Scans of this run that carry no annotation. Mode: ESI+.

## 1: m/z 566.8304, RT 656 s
```text
226.9519/100.00;
362.9240/60.94;
158.9649/44.82;
430.9150/42.07;
455.3100/41.85;
294.9370/25.98;
564.6115/21.84;
471.3002/18.16;
455.3615/17.02;
563.3544/16.32;
284.2917/14.94;
212.2346/13.56;
457.3250/13.10;
136.1121/12.18;
274.8696/11.49;
563.8505/11.49;
130.1591/10.80;
227.9541/10.58
```

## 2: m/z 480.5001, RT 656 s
```text
441.2958/100.00;
442.3036/18.34;
149.0217/14.38;
242.2809/12.40;
127.1483/10.07;
189.0094/10.07;
450.7299/9.71;
291.0142/9.35;
317.0082/8.99;
344.1546/8.63;
296.2685/8.45;
105.0757/8.27;
244.2486/8.27;
177.0239/8.09;
254.2831/8.09;
228.2581/7.91;
139.0951/7.55;
270.3162/7.37
```

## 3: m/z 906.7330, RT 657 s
```text
471.2859/100.00;
226.9527/56.20;
472.2880/46.19;
473.2909/34.42;
634.8865/27.66;
362.9266/27.44;
158.9656/20.91;
904.6049/16.99;
903.5642/16.55;
566.8938/16.13;
227.9537/14.60;
480.5552/14.60;
498.9002/13.72;
770.8599/13.72;
492.2482/12.85;
904.5498/12.85;
494.5598/12.42;
377.0576/11.11
```

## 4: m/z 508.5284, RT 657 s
```text
441.2985/100.00;
439.1472/33.05;
442.3023/19.82;
493.5710/16.95;
226.9537/14.37;
489.8205/14.09;
128.1240/13.79;
152.1447/13.50;
371.1652/12.64;
256.2594/12.36;
276.9320/12.07;
376.2390/11.78;
256.3011/11.50;
268.3047/11.21;
307.7939/11.21;
356.3764/11.21;
283.3296/10.91;
506.5617/10.91
```

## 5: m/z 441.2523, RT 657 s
```text
438.5032/100.00;
439.5068/64.71;
315.1568/5.21;
371.1638/4.70;
214.2541/4.38;
372.1595/4.28
```

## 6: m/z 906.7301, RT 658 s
```text
471.2849/100.00;
226.9526/90.53;
480.5459/40.50;
634.8754/33.54;
472.2810/28.27;
473.2867/24.89;
494.5636/23.21;
430.9064/19.41;
158.9642/18.98;
770.8466/16.46;
455.3070/16.25;
228.9562/14.98;
430.9326/14.98;
456.3137/14.34;
838.8575/14.34;
294.9412/13.93;
576.2692/13.93;
702.8658/13.71
```

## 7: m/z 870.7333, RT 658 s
```text
455.3133/100.00;
441.2970/95.36;
456.3173/31.84;
442.3012/24.49;
438.5037/24.35;
593.2755/8.99;
439.5062/8.48;
457.3205/6.06;
594.2838/6.00
```

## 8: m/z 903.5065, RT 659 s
```text
226.9523/100.00;
471.2861/95.90;
455.3156/72.17;
472.2890/59.72;
469.3341/34.33;
158.9638/22.45;
362.9305/20.03;
456.3105/17.44;
467.5304/15.21;
661.3011/14.47;
770.8580/14.28;
466.5385/12.99;
702.8708/12.61;
566.8884/12.06;
473.2849/11.69;
498.9015/11.69;
363.9261/11.51;
213.1117/10.58
```

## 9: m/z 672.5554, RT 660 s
```text
669.4680/100.00;
669.9631/70.21;
670.4698/36.35;
670.9737/21.92;
455.3210/17.11;
226.9520/15.58;
371.1703/10.96;
301.1805/10.77;
670.5965/10.77;
158.9673/10.38;
640.4604/10.19;
540.9146/9.61;
570.8764/9.04;
669.3353/9.04;
200.9566/8.84;
149.0222/8.65;
404.1106/8.65;
241.1773/8.46
```

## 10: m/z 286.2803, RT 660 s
```text
284.3011/100.00;
284.3268/63.25;
215.9039/52.15;
192.8734/47.85;
219.9193/43.60;
282.2802/42.73;
217.2099/41.04;
213.1178/37.61;
170.1667/35.90;
193.8031/34.19;
224.2128/34.19;
232.2751/34.19;
257.2397/33.34;
216.0531/32.47;
171.9285/31.63
```

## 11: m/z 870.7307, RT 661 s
```text
441.3004/100.00;
455.3146/84.52;
438.5048/34.64;
456.3176/26.93;
442.3004/19.75;
439.5059/17.85;
593.2794/10.10;
226.9530/8.76;
594.2795/8.56;
592.2684/6.70;
315.1518/6.65;
440.5073/5.31;
443.3058/4.50
```

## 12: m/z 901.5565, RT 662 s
```text
469.3281/100.00;
455.3137/80.96;
470.3357/57.37;
226.9526/55.47;
471.2885/50.10;
456.3200/34.25;
466.5346/30.40;
472.2910/28.27;
430.9087/23.13;
471.3331/21.41;
498.9092/20.98;
468.3115/20.78;
467.3110/19.06;
634.8874/16.92;
566.9189/15.20;
362.9324/13.92;
898.6976/13.71;
702.8588/13.49
```

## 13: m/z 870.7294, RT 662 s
```text
455.3135/100.00;
441.2967/66.41;
438.5018/61.77;
456.3162/25.76;
439.5076/23.24;
442.3041/19.92;
226.9515/18.63;
593.2753/14.98;
594.2845/13.48;
430.9173/12.26;
592.2725/12.06;
457.3151/8.40;
315.1557/7.93;
443.3145/6.23;
158.9610/6.03;
868.5848/5.01;
362.9247/4.95;
379.9118/4.20
```

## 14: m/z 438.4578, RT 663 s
```text
371.1619/100.00;
214.2531/88.97;
226.9481/85.01;
301.1777/73.98;
127.1486/70.98;
149.0269/66.01;
276.2079/66.01;
433.3243/61.99;
435.3439/53.00;
389.2690/48.98;
141.1629/47.00;
196.9036/47.00;
171.0005/45.98;
306.2188/45.98;
351.9100/45.98;
184.8881/44.99;
264.2984/44.99;
290.1804/44.99
```

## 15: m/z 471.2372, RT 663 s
```text
469.3294/100.00;
469.5172/7.69;
301.1803/6.82;
469.2301/6.57;
422.3723/5.71;
468.5709/5.71;
118.1243/5.46;
171.0031/5.21;
273.1870/5.21;
469.2681/5.21;
200.9542/5.09;
286.8041/4.96;
402.8073/4.96;
467.2624/4.96;
142.9327/4.84;
154.9064/4.84;
226.9678/4.84;
266.9544/4.84
```

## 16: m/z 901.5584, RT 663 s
```text
469.3302/100.00;
455.3143/96.92;
471.2874/34.69;
470.3319/30.96;
456.3181/29.25;
226.9508/23.05;
770.8441/14.09;
472.2954/13.12;
466.5394/12.92;
457.3149/11.95;
467.3167/11.42;
566.8870/8.86;
898.7104/8.54;
897.7056/8.43;
227.9511/8.00;
575.2687/6.19;
634.8789/6.19;
329.1675/6.08
```

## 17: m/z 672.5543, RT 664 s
```text
669.4663/100.00;
669.9706/95.51;
670.4687/39.38;
226.9504/21.08;
670.9780/19.37;
158.9655/6.85;
377.3213/5.14;
645.8679/5.04;
669.6868/4.68;
237.1415/4.60;
400.8954/4.50;
670.3415/4.50;
669.6216/4.32;
640.9468/4.23;
652.7332/4.23;
653.6252/4.23;
668.2894/4.23;
235.1431/4.14
```

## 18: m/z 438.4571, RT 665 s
```text
371.1646/100.00;
372.1720/31.80;
294.0303/29.23;
258.2679/26.66;
340.9884/26.15;
269.2157/25.63;
286.1677/25.63;
266.1652/25.12;
326.8268/24.10;
384.9666/24.10;
423.1581/23.59;
373.0554/22.55;
369.1604/21.53;
372.9358/21.53;
72.0117/21.02;
164.9175/21.02;
214.2512/21.02;
149.0198/20.00
```

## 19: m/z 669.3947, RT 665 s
```text
235.1306/100.00;
226.9518/45.80;
430.9144/35.44;
362.9276/29.43;
158.9663/26.09;
282.2822/24.74;
666.9583/23.07;
667.0097/20.07;
237.1533/18.72;
667.6214/18.72;
371.8840/17.39;
384.3305/16.72;
309.2313/16.39;
665.9617/16.39;
239.1266/16.06;
353.3787/16.06;
173.1541/15.71;
227.9505/15.38
```

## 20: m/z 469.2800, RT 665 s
```text
466.5337/100.00;
467.5393/62.99;
467.3120/41.44;
268.9629/32.04;
373.8625/30.39;
200.9647/26.52;
402.9434/26.52;
329.1721/25.42;
198.9557/24.31;
315.1554/23.77;
171.0059/22.66;
253.0470/22.66;
466.2396/22.66;
466.8187/22.66;
467.3863/22.66;
440.8835/22.10;
372.7360/20.45;
404.6668/20.45
```

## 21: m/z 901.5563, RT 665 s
```text
469.3307/100.00;
455.3159/94.97;
456.3177/41.50;
470.3329/40.48;
226.9507/27.39;
471.2871/14.99;
472.2921/11.21;
634.8681/9.63;
329.1700/9.23;
471.3349/8.84;
457.3205/8.61;
899.6075/7.50;
467.3128/6.87;
362.9285/6.08;
466.5364/5.92;
897.5875/5.52;
838.8030/5.29;
467.5422/4.97
```

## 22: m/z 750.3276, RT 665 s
```text
709.3818/100.00;
711.3794/65.77;
710.3815/58.25;
746.8406/28.74;
712.3788/26.78;
747.8536/19.09;
455.3118/17.71;
317.1863/13.18;
213.8123/12.60;
456.8436/12.21;
693.3588/11.42;
711.2155/11.22;
694.3602/10.43;
318.1829/10.24;
338.9375/9.84;
379.1908/9.84;
653.3133/9.84;
670.9778/9.64
```

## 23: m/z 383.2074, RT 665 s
```text
342.2230/100.00;
344.2227/55.81;
343.2264/33.57;
345.2179/17.14;
315.2084/13.78;
226.9500/10.25;
189.0729/10.07;
247.1375/9.89;
190.7758/9.72;
219.1012/9.54;
322.3528/8.48;
131.0099/8.31;
317.2084/8.31;
381.3948/7.78;
245.1084/7.60;
175.0523/7.42;
338.3406/7.42;
121.9635/7.07
```

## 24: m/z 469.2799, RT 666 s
```text
466.5350/100.00;
467.5384/38.44;
466.8219/23.74;
200.9500/18.46;
466.3161/18.46;
329.1731/14.31;
467.3128/13.56;
448.9249/13.38;
334.3046/12.62;
301.1839/10.17;
407.2726/9.99;
433.3783/9.04;
344.1814/8.86;
189.0288/8.67;
361.2509/8.67;
435.9836/8.29;
467.4749/8.29;
242.2754/8.10
```

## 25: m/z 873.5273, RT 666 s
```text
455.3157/100.00;
441.2982/81.45;
456.3169/40.41;
438.5033/39.84;
593.2776/32.57;
226.9520/31.91;
442.3001/26.27;
439.5092/26.05;
871.5734/23.51;
592.2792/15.67;
362.9273/13.46;
594.2801/12.47;
595.2753/10.82;
498.9088/8.39;
457.3179/8.17;
430.9189/7.95;
533.2550/7.84;
504.8647/7.06
```

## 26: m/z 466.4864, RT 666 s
```text
464.5181/100.00;
226.9450/44.28;
265.9542/40.00;
274.9165/37.87;
207.1067/33.58;
331.1468/32.85;
463.3668/32.85;
273.2135/32.14;
158.9624/31.43;
189.0181/31.43;
385.1812/30.72;
375.3489/30.01;
464.3423/30.01;
464.3123/29.28;
329.1727/28.57;
242.2785/27.86;
420.1996/27.15;
430.9089/27.15
```

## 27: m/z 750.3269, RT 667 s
```text
709.3836/100.00;
710.3818/61.18;
711.3824/43.14;
746.8536/31.10;
226.9522/24.41;
712.3845/20.40;
498.8925/19.90;
747.8507/19.23;
709.7037/11.37;
634.8754/10.53;
695.3635/10.53;
669.9625/10.20;
455.3045/9.53;
245.1582/9.36;
231.0692/9.03;
696.4030/8.86;
270.3105/8.36;
612.8547/8.20
```

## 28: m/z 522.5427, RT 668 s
```text
455.3152/100.00;
456.3202/29.29;
520.5869/25.34;
388.8545/13.05;
320.8614/10.93;
184.8920/7.89;
270.2187/7.59;
158.9695/7.44;
232.1259/7.28;
269.2905/6.98;
254.2796/6.83;
240.2662/6.68;
318.8680/6.68;
252.8746/6.37;
299.9831/6.07;
348.9523/6.07;
464.5158/6.07;
497.9493/5.92
```

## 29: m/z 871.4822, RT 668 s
```text
441.2999/100.00;
438.5012/54.10;
439.5084/47.51;
455.3133/46.78;
594.2800/46.04;
226.9517/38.43;
593.2733/38.28;
442.3036/16.27;
566.8910/16.27;
592.2692/15.98;
456.3177/15.54;
533.2539/13.78;
868.5738/13.64;
440.5110/11.29;
299.3045/9.97;
430.9116/8.36;
431.9269/7.92;
452.5136/7.92
```

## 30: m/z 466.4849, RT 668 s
```text
464.5241/100.00;
242.2876/91.71;
240.8557/86.69;
189.0153/78.33;
447.4207/78.33;
315.1627/75.00;
368.3385/73.37;
230.9844/70.01;
463.7719/70.01;
231.8198/68.34;
352.8026/68.34;
423.1986/65.01;
226.9570/63.35;
464.3120/63.35;
328.8693/61.69;
329.1689/61.69;
463.2921/61.69;
305.1645/58.36
```

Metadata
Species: Cyanobacteria
Instrument: maXis
Preparation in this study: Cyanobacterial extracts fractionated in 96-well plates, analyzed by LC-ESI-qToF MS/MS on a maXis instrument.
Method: LC-ESI-qToF MS/MS, maXis
Data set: Cyanobacteria
